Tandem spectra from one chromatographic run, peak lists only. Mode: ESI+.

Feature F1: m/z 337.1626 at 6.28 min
109.0643:27 203.1059:27 217.1215:33 231.1367:32 241.1212:28 245.1161:31 259.1316:54 273.1472:29 277.1420:31 287.1262:31 301.1420:28 305.1382:34 319.1523:66 337.1595:100

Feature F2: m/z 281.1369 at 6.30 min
147.0797:35 161.0954:58 175.1109:64 189.0902:56 203.1056:100 207.1007:43 217.1214:42 221.0810:38 221.1162:87 231.1008:38 235.1317:54 249.1110:89 263.1265:83 281.1366:99

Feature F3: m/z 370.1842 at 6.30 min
99.0435:35 229.1212:38 257.1156:36 275.1263:58 289.1417:48 293.1371:42 303.1208:49 307.1519:60 317.1365:49 317.1731:35 321.1317:50 335.1466:100 335.1838:58 353.1579:79

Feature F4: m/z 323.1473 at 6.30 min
189.0901:41 203.1057:58 217.1213:52 231.1006:44 245.0797:34 245.1162:84 259.1316:37 263.1262:51 273.1106:38 277.1413:41 291.1214:59 305.1361:68 305.1729:46 323.1462:100

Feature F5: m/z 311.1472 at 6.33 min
173.0953:44 177.0902:33 187.1110:36 191.1058:58 205.1216:39 215.1058:45 219.1006:49 233.1163:100 251.0818:44 251.1261:40 261.1108:52 279.1211:65 293.1367:47 311.1460:41

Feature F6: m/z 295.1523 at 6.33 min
161.0954:50 175.0749:46 175.1111:74 189.0899:48 203.1057:76 217.0856:44 217.1213:78 235.0954:47 235.1315:61 245.1166:44 259.1313:43 263.1265:62 277.1420:76 295.1520:100

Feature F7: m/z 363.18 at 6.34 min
225.1269:23 239.1409:24 271.0969:22 271.1316:25 285.1103:29 285.1469:38 299.1630:26 303.1207:23 303.1580:25 327.1578:26 331.1174:24 345.1314:32 345.1685:49 363.1780:100

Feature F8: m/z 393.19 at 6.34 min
109.0641:31 161.0947:33 199.1108:36 255.1364:31 269.1519:30 297.1469:50 315.1203:31 315.1569:61 329.1728:35 343.1535:31 357.1675:38 375.1401:30 375.1786:72 393.1892:100

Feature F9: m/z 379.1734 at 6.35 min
99.0438:19 109.0641:19 213.1257:24 241.1213:20 255.1099:24 255.1373:22 283.1058:31 301.1414:28 329.1369:23 333.1680:18 343.1517:19 347.1487:30 361.1623:42 379.1721:100

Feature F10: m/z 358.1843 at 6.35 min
203.1056:35 231.1007:30 245.1160:52 249.1112:31 263.1264:69 273.1106:34 277.1419:41 281.1368:41 291.1209:63 295.1525:38 305.1364:47 309.1313:64 323.1470:100 341.1581:45

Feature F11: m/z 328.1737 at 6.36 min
187.1106:30 205.1213:33 215.1057:41 219.1008:28 233.1163:63 247.1315:33 251.0901:36 251.1265:40 261.1110:49 265.1421:51 275.1261:36 279.1208:45 293.1364:100 311.1469:77

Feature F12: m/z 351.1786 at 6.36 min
199.1108:23 217.1214:26 245.1156:23 259.0953:27 259.1315:26 273.1110:29 273.1470:38 287.1625:26 291.1209:25 315.1572:27 319.1162:31 333.1314:25 333.1679:51 351.1753:100

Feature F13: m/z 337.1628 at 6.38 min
199.1108:32 217.1216:37 231.1366:34 241.1215:34 245.1161:36 259.1313:51 277.1411:36 287.1260:33 291.1575:33 301.1414:32 305.1006:36 305.1367:43 319.1521:67 337.1617:100

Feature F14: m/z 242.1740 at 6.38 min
81.0696:17 95.0851:28 105.0695:13 119.0850:21 123.0798:15 133.1006:16 137.1318:14 161.1318:100 171.1161:23 179.1422:57 189.1265:37 207.1371:28 225.1475:23 242.1741:27

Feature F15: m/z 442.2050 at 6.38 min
109.0644:55 165.0904:60 301.1410:55 329.1367:69 329.1729:48 347.1471:81 361.1628:59 375.1436:62 379.1732:53 389.1520:58 389.1994:70 393.1526:57 407.1640:100 407.2071:57

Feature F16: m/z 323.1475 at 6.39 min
175.1110:29 185.0955:31 189.0900:31 203.1055:49 217.1213:44 231.1009:41 245.1159:64 263.1265:47 273.1107:35 277.1418:35 291.1213:58 305.1363:50 305.1730:42 323.1459:100

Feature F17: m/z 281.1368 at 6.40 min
119.0849:52 161.0954:65 175.1109:70 189.0901:55 203.0696:43 203.1055:100 217.1213:48 221.1160:88 231.1009:44 235.1315:63 249.1109:93 263.0887:53 263.1264:89 281.1367:84

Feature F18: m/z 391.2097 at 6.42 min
99.0438:29 111.0436:27 113.0592:26 149.0226:38 235.1479:37 263.1419:35 281.1518:61 295.1676:33 323.1629:47 341.1730:100 359.1866:31 373.1620:29 373.2003:30 391.2112:39

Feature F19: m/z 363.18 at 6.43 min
243.1001:29 243.1366:27 257.1156:30 285.1104:31 285.1470:41 299.1630:32 303.1211:28 303.1575:28 317.1733:33 327.1572:26 331.1171:32 331.1536:25 345.1685:55 363.1781:100

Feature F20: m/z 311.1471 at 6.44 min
173.0953:61 177.0903:44 187.1108:45 191.1059:62 201.0902:44 205.1214:59 215.1061:53 219.1006:67 233.1163:100 251.1264:49 261.1106:69 279.1210:72 293.1365:59 311.1468:43

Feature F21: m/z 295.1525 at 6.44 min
161.0954:56 175.0746:65 175.1109:73 203.1058:63 217.0856:60 217.1212:100 235.0955:72 235.1315:77 245.1161:59 249.1473:60 263.0900:64 263.1265:65 277.1418:96 295.1521:97

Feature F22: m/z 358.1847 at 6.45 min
203.1058:32 217.1215:35 231.1011:39 245.1159:42 249.1112:33 263.1264:72 277.1419:34 281.1371:37 291.1210:80 305.1366:40 309.1313:61 323.1469:100 323.1838:33 341.1582:49

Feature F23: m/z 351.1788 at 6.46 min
109.0644:32 227.1063:33 231.1008:32 245.1168:36 255.1373:38 259.0947:33 273.1106:45 273.1473:51 291.1208:34 301.1416:39 319.1162:37 333.1307:45 333.1680:69 351.1765:100

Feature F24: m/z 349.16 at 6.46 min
215.1059:11 229.1208:13 243.1372:15 257.1160:12 271.0956:13 271.1316:21 285.1471:12 289.1419:15 303.1576:15 313.1414:11 317.1353:17 331.1525:26 331.1891:14 349.1578:100

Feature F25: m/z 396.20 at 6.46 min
255.1370:32 283.1314:37 287.1264:26 301.1057:26 301.1416:44 315.1570:50 319.1531:25 329.1373:36 333.1681:36 343.1523:42 347.1481:39 361.1250:26 361.1630:100 379.1736:78

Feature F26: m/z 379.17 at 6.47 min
109.0643:21 241.1209:22 255.1368:27 269.1165:22 273.1474:25 283.1054:38 287.1331:25 301.1418:36 329.1369:22 333.1687:24 343.1522:25 347.1518:32 361.1629:36 379.1726:100

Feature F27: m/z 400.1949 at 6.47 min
179.1059:38 245.1163:37 273.1107:38 287.1260:54 305.1365:68 315.1208:38 333.1313:63 337.1630:36 347.1474:42 347.1838:46 351.1422:49 365.1575:100 365.1953:47 383.1689:37

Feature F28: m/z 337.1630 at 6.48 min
203.1056:30 217.0864:32 217.1213:42 231.1368:36 241.1220:36 245.1159:39 259.1317:59 277.1419:36 287.1264:44 291.1575:33 301.1417:34 305.1367:47 319.1525:76 337.1620:100

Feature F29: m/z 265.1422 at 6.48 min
121.1007:40 145.1003:32 159.1160:34 163.1110:49 181.1215:41 187.0745:31 187.1107:35 205.0488:30 205.0852:43 205.1215:56 219.1369:46 233.1162:41 247.1315:67 265.1420:100

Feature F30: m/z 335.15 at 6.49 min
215.1056:28 229.1216:30 243.0643:37 243.1369:24 257.1158:36 275.0895:24 275.1265:34 289.1417:25 299.1624:24 303.1212:41 317.1003:25 317.1364:38 317.1730:39 335.1451:100

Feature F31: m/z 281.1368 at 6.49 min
133.1005:42 157.1008:35 161.0953:64 175.1110:68 189.0902:54 203.1057:100 207.1007:41 217.1215:35 221.1163:92 231.1008:48 235.1319:70 249.1110:90 263.1265:63 281.1369:93

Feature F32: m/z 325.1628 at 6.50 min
173.0953:55 187.1107:63 191.1057:53 205.0853:54 205.1216:60 219.1365:52 229.1211:69 233.1164:73 247.0952:51 247.1320:100 275.1262:85 293.1366:76 307.1521:86 325.1622:68

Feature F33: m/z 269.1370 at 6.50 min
125.0592:44 127.0747:45 149.0954:54 163.1109:46 173.0955:35 177.0902:69 191.1058:100 195.1007:47 209.1162:94 219.1010:47 223.1314:38 237.1110:93 251.1265:44 269.1353:43

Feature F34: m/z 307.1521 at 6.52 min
173.0950:28 187.1110:34 197.0434:30 201.0900:35 201.1265:30 229.0855:30 229.1212:41 247.0953:54 247.1318:44 257.0792:34 261.1472:27 275.0899:28 289.1418:50 307.1517:100

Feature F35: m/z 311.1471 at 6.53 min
173.0952:50 177.0902:43 187.1109:37 191.1057:65 205.1214:54 215.1060:52 219.1009:62 233.1161:100 251.1268:69 261.1108:64 265.1421:50 279.1209:70 293.1367:71 311.1458:50

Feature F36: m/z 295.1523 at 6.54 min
161.0955:44 175.0748:42 175.1109:57 189.1264:46 203.1054:44 217.1213:95 221.1156:42 231.1372:44 235.0956:51 235.1318:68 249.1475:47 263.1261:68 277.1419:83 295.1520:100

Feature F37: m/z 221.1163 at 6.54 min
83.0489:13 85.0281:36 119.0849:6 133.1005:8 137.0955:26 147.1161:5 161.0592:15 161.0954:100 163.0747:16 165.0539:54 175.1111:8 189.0537:6 203.1056:51 221.1164:27

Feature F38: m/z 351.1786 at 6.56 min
109.0644:24 213.1265:27 231.0999:23 259.1317:30 273.1111:35 273.1472:38 287.1628:24 291.1534:42 301.1416:31 315.1569:33 319.1509:26 333.1309:24 333.1678:50 351.1757:100

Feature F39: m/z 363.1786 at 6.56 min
225.1266:25 243.1371:22 285.1103:24 285.1468:28 299.1622:30 303.1576:29 313.1423:22 317.1733:24 327.1573:28 331.1169:26 331.1523:25 345.1317:23 345.1685:50 363.1784:100

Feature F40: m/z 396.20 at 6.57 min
255.1366:33 273.1468:28 283.1315:35 287.1260:28 301.1417:53 315.1574:54 329.1371:39 333.1676:47 343.1526:46 343.1890:28 347.1481:42 361.1628:100 361.2006:35 379.1736:72

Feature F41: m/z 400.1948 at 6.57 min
127.0749:48 245.1161:41 259.1317:39 273.1107:48 287.1261:46 305.1364:84 333.1317:66 337.1625:42 347.1471:50 347.1843:50 351.1420:68 365.1572:100 365.1953:57 383.1679:54

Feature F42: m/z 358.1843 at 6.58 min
203.1056:46 231.1008:42 245.1162:55 249.1108:36 263.1264:89 281.1367:41 291.1208:78 295.1522:38 305.1364:41 305.1729:33 309.1311:74 323.1471:100 323.1843:38 341.1581:48

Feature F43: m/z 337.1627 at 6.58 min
189.0900:27 199.1109:38 217.0858:29 217.1214:30 231.1371:35 241.1218:29 259.1315:56 273.1472:33 277.1423:31 287.1262:35 291.1574:32 305.1366:44 319.1517:62 337.1619:100

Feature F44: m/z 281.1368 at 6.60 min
119.0849:43 133.1005:42 161.0954:64 175.1110:76 189.0899:55 203.1058:98 207.1007:44 221.0811:41 221.1161:100 231.1008:44 235.1315:57 249.1112:86 263.1264:88 281.1368:94

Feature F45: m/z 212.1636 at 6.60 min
79.0541:22 81.0697:79 91.0538:23 93.0695:74 95.0851:32 107.0851:28 117.0693:27 131.0849:24 133.1006:30 135.1162:52 149.1319:92 159.1162:100 177.1266:49 195.1371:25

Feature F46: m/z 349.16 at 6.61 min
173.0952:20 229.0849:20 229.1215:23 243.1363:19 253.1217:18 257.1156:22 271.1313:33 285.1467:21 289.1426:29 303.1567:22 317.1370:30 331.1528:49 331.1891:25 349.1606:100

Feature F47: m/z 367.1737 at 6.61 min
161.0958:48 187.1104:48 229.1210:55 243.1376:56 257.1163:50 261.1476:54 271.1316:64 275.1264:48 289.1416:75 317.1370:66 331.1519:59 335.1477:54 349.1625:82 367.1732:100

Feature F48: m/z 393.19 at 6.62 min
135.0800:25 177.0903:23 187.1106:23 241.1217:24 255.0999:24 255.1365:26 297.1460:28 315.1203:28 315.1574:35 333.1685:25 343.1528:23 361.1648:26 375.1802:65 393.1885:100

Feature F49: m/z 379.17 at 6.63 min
241.1217:19 269.1163:18 283.1307:20 287.0858:23 287.1264:15 301.1417:27 315.0801:16 329.1371:18 333.1679:22 347.1100:22 347.1483:23 361.1624:31 361.1978:23 379.1701:100

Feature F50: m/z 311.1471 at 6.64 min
173.0954:61 177.0904:46 187.1110:50 191.1057:51 205.0853:47 205.1215:66 215.1061:65 219.1008:70 233.1164:100 251.1266:60 261.1107:76 279.1211:75 293.1367:65 311.1464:49

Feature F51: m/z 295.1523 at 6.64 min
101.0593:100 129.0541:53 161.0954:56 175.1109:45 189.0901:38 189.1264:38 203.1056:40 217.1214:64 235.0959:37 235.1316:51 263.1265:57 263.1628:43 277.1418:53 295.1521:59

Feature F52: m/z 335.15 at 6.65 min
215.1062:23 229.1210:26 243.1371:24 257.1156:28 257.1521:20 275.0900:21 275.1262:33 289.1419:20 299.1623:20 303.0840:20 303.1224:30 317.1364:37 317.1731:42 335.1457:100

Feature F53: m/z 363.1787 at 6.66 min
257.1162:21 267.1374:22 271.1319:22 285.1102:22 285.1469:34 299.1625:24 303.1577:24 313.1418:24 317.1732:23 327.1577:23 331.1519:21 345.1316:23 345.1679:61 363.1781:100

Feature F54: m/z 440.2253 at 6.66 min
115.0748:39 285.1472:40 327.1207:44 327.1577:62 345.1319:41 345.1687:54 359.1472:43 359.1829:46 373.1639:55 387.1783:71 391.1804:43 405.1407:61 405.1923:100 423.2078:52

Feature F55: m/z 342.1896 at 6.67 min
205.1213:25 229.1217:36 247.1318:54 261.1473:30 265.1427:29 275.1262:49 279.1575:33 289.1419:39 293.1000:27 293.1363:52 307.1153:24 307.1520:100 325.1260:28 325.1628:60

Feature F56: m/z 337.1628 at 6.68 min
171.1165:31 199.1113:31 217.1215:39 231.1371:29 241.1219:31 245.1162:37 259.1317:61 277.1423:40 287.1263:35 291.1575:29 301.1414:34 305.1367:42 319.1520:61 337.1618:100

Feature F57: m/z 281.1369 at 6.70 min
119.0850:28 133.1007:30 161.0953:51 175.1110:61 189.0903:57 203.1057:100 207.1006:31 217.1221:26 221.1163:90 231.1009:35 235.1316:32 249.1109:84 263.1266:83 281.1368:78

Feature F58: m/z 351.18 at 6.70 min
109.0643:31 213.1263:33 231.1004:31 245.1173:27 255.1366:30 259.1320:31 273.1111:40 273.1470:49 287.1628:30 301.1419:31 305.1733:27 315.1570:31 333.1678:58 351.1773:100

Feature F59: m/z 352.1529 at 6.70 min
98.0960:4 105.0330:44 136.0750:6 162.0905:17 217.0859:2 232.0957:13 267.0636:8 291.0999:52 293.1149:8 295.0949:2 303.0992:13 321.1103:14 334.1418:29 352.1525:100

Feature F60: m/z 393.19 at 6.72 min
109.0643:23 123.0799:21 135.0798:27 201.0897:21 255.1369:30 269.1523:30 273.1471:22 297.1467:35 315.1579:42 329.1737:29 343.1531:22 347.1829:25 375.1784:50 393.1888:100

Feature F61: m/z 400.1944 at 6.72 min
245.1161:36 259.1316:43 273.1108:36 287.1261:75 305.1364:100 315.1207:48 333.1317:81 333.1686:34 347.1469:33 347.1841:32 351.1420:87 365.1576:96 365.1953:38 383.1686:48

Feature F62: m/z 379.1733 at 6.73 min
109.0643:20 227.1056:20 241.1221:20 255.1367:23 259.1312:25 283.1316:30 301.1413:35 319.1527:22 329.1363:27 343.1544:20 347.1476:23 361.1609:38 361.2001:23 379.1711:100

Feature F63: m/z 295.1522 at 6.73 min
175.0748:40 175.1111:56 189.0903:39 189.1268:47 203.1058:53 217.0859:39 217.1215:100 221.1158:43 235.1316:68 245.1162:44 249.1481:39 263.1266:89 277.1421:74 295.1521:77

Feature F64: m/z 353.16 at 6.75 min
173.0955:38 215.1060:44 229.1213:38 257.1160:35 261.1105:35 275.1262:56 275.1627:34 293.1370:35 303.1210:36 303.1573:34 321.1320:42 335.1464:56 335.1837:33 353.1560:100

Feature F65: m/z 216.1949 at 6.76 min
81.0697:33 83.0853:48 93.0695:15 95.0851:21 97.0644:18 97.1008:36 107.0851:32 111.0799:18 121.1006:26 125.0955:15 163.1475:100 181.1579:53 198.1843:26 216.1946:11

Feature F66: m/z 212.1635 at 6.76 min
79.0541:27 81.0697:89 93.0695:74 95.0851:30 97.0644:22 107.0850:34 117.0693:20 121.1006:23 133.1005:25 135.1161:41 149.1319:100 159.1162:68 177.1266:36 195.1370:32

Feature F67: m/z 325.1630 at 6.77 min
109.0642:39 177.0902:40 187.1112:55 205.1213:47 215.1050:37 219.1371:36 229.1213:43 233.1163:100 247.1315:79 265.1431:59 275.1262:80 293.1365:89 307.1520:50 325.1627:65

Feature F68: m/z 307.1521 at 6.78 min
173.0955:27 187.1107:42 201.1262:27 209.0432:35 215.1059:35 229.0855:32 229.1214:43 247.0948:28 247.1319:44 261.1462:27 275.0899:25 275.1261:44 289.1417:43 307.1511:100

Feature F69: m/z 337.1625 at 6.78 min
145.0854:39 217.0856:35 217.1214:35 231.1374:39 245.1164:49 259.1312:71 273.1471:36 277.1421:45 287.1263:41 291.1575:38 301.1411:37 305.1364:50 319.1521:65 337.1616:100

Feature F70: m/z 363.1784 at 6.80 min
225.0900:20 243.1368:22 257.1530:21 285.1107:28 285.1470:35 299.1627:27 303.1209:25 303.1575:30 313.1413:22 327.1573:24 331.1524:32 345.1317:24 345.1680:43 363.1780:100

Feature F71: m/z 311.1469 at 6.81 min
159.1161:47 173.0952:65 177.0905:52 187.1108:50 191.1058:78 205.1215:64 215.1060:59 219.1010:67 233.1161:100 251.1275:50 261.1109:63 279.1212:70 293.1370:58 293.1730:43

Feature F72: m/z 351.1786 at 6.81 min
123.0800:29 231.1006:25 245.1156:25 255.1371:31 259.1311:28 273.1105:30 273.1466:46 301.1417:31 305.1728:26 319.1149:29 319.1524:29 333.1307:28 333.1681:60 351.1756:100

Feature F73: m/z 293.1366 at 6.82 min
145.1005:25 173.0950:35 187.1107:38 201.0900:29 215.1057:57 219.1013:25 233.0799:40 233.1161:64 247.1321:32 261.0745:35 261.1107:40 275.1262:46 275.1623:36 293.1355:100

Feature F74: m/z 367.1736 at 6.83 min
109.0642:40 173.0952:50 215.1069:40 229.1211:45 243.1367:45 257.1169:43 271.1313:52 275.1272:40 289.1416:86 317.1356:60 321.1701:39 335.1463:51 349.1619:70 367.1736:100

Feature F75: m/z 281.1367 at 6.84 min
119.0849:35 133.1006:38 161.0954:65 175.1110:65 189.0900:44 203.1055:100 203.1421:37 221.1164:100 231.1008:42 235.1316:47 249.1110:85 263.1264:59 263.1623:35 281.1366:78

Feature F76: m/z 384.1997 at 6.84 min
229.1215:34 271.1311:42 275.1266:32 289.1418:56 303.1571:43 307.1521:31 317.1367:62 321.1681:36 331.1516:45 331.1890:46 335.1472:52 349.1627:100 349.2000:40 367.1735:55

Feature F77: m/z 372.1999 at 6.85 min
231.1369:36 245.1162:49 259.1313:54 263.1262:38 277.1056:36 277.1421:62 287.1262:42 291.1576:42 305.1364:78 319.1523:49 323.1106:36 323.1472:70 337.1624:100 355.1740:47

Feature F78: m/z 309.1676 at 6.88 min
189.0898:63 203.1062:53 217.0852:50 217.1213:62 231.1012:59 231.1367:75 249.1107:72 249.1472:56 259.1317:50 277.1054:54 277.1416:68 291.1216:52 291.1574:95 309.1675:100

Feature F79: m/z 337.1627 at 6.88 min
171.1158:34 213.1269:28 217.1216:45 231.1373:30 245.1163:37 259.0953:31 259.1317:62 277.1422:47 287.1262:38 291.1574:33 305.1363:44 319.1519:67 319.1886:33 337.1617:100

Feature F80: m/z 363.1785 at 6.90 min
109.0643:21 257.1519:21 271.1320:21 285.1105:22 285.1468:29 299.1625:26 303.1208:24 303.1575:26 313.1414:24 317.1728:24 327.1568:26 331.1494:24 345.1686:49 363.1779:100

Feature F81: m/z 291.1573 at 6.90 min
175.0747:15 189.1264:16 203.0695:15 213.0900:15 213.1263:22 217.1216:46 231.0649:16 231.1004:25 231.1366:24 245.1529:15 259.1317:31 273.1110:17 273.1470:21 291.1572:100

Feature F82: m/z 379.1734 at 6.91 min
109.0643:20 241.1218:18 255.1364:19 259.1311:19 273.1472:21 287.1260:21 301.1415:40 319.1528:19 329.1370:24 343.1525:19 347.1469:30 361.1625:43 361.2000:22 379.1718:100

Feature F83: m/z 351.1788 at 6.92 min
135.0795:35 159.1158:35 213.1261:42 217.1213:38 227.1061:34 259.1312:38 273.1157:45 273.1473:58 287.1630:34 291.1214:36 301.1415:53 319.1526:45 333.1678:94 351.1778:100

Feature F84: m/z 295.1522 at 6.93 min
133.1006:100 157.1006:13 161.0955:18 175.1113:21 179.1055:15 189.0900:15 189.1263:19 203.1055:18 217.1215:39 235.1318:22 245.1164:17 263.1265:27 277.1418:23 295.1520:28

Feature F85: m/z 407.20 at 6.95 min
109.0645:33 119.0849:37 135.0799:38 161.0955:39 175.1111:34 269.1151:37 283.1313:39 311.1620:40 315.1572:35 357.1686:39 371.1844:35 375.1380:41 389.1952:66 407.2050:100

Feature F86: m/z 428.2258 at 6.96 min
273.1477:41 301.1414:50 315.1572:59 333.1313:46 333.1679:60 343.1533:60 347.1841:46 361.1259:40 361.1630:64 375.1783:61 379.1330:52 379.1782:48 393.1418:47 393.1931:100

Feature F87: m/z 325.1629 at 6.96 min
145.1004:49 159.1162:50 187.1109:71 201.1268:49 205.1214:62 215.1062:58 229.1216:63 233.1159:72 247.1318:100 265.1420:51 275.1263:86 293.1368:81 307.1525:93 325.1623:50

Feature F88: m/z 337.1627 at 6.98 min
199.1106:41 203.1056:34 213.1264:34 217.1214:41 231.1365:31 241.1214:31 245.1161:42 259.1320:65 277.1419:49 287.1260:45 305.1364:40 319.1526:55 319.1890:36 337.1619:100

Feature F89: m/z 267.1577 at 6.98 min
119.0851:28 147.0797:23 161.0955:21 161.1318:100 175.0744:28 189.1264:27 203.1422:28 205.1213:23 207.1007:27 207.1369:29 221.1527:78 235.0955:28 249.1473:54 267.1577:65

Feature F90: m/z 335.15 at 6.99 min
187.1107:18 189.0900:19 215.1062:21 229.1216:25 235.0954:24 243.1014:22 257.1157:32 275.1265:37 289.1419:20 289.1780:19 303.1212:26 317.1365:33 317.1729:31 335.1454:100

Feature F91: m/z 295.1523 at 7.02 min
161.0954:52 171.1160:39 175.0748:38 175.1111:54 189.0903:40 189.1265:58 203.1057:55 217.1214:100 235.1315:70 245.1159:55 249.1478:40 263.1265:76 277.1420:85 295.1523:76

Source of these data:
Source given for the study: environmental samples
Mass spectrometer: Q Exactive
Preparation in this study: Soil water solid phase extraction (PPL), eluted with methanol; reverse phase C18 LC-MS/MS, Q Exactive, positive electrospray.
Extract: solid phase extraction (PPL), methanol
Material: soil dissolved organic matter
Method: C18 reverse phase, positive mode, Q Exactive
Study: Soil DOM
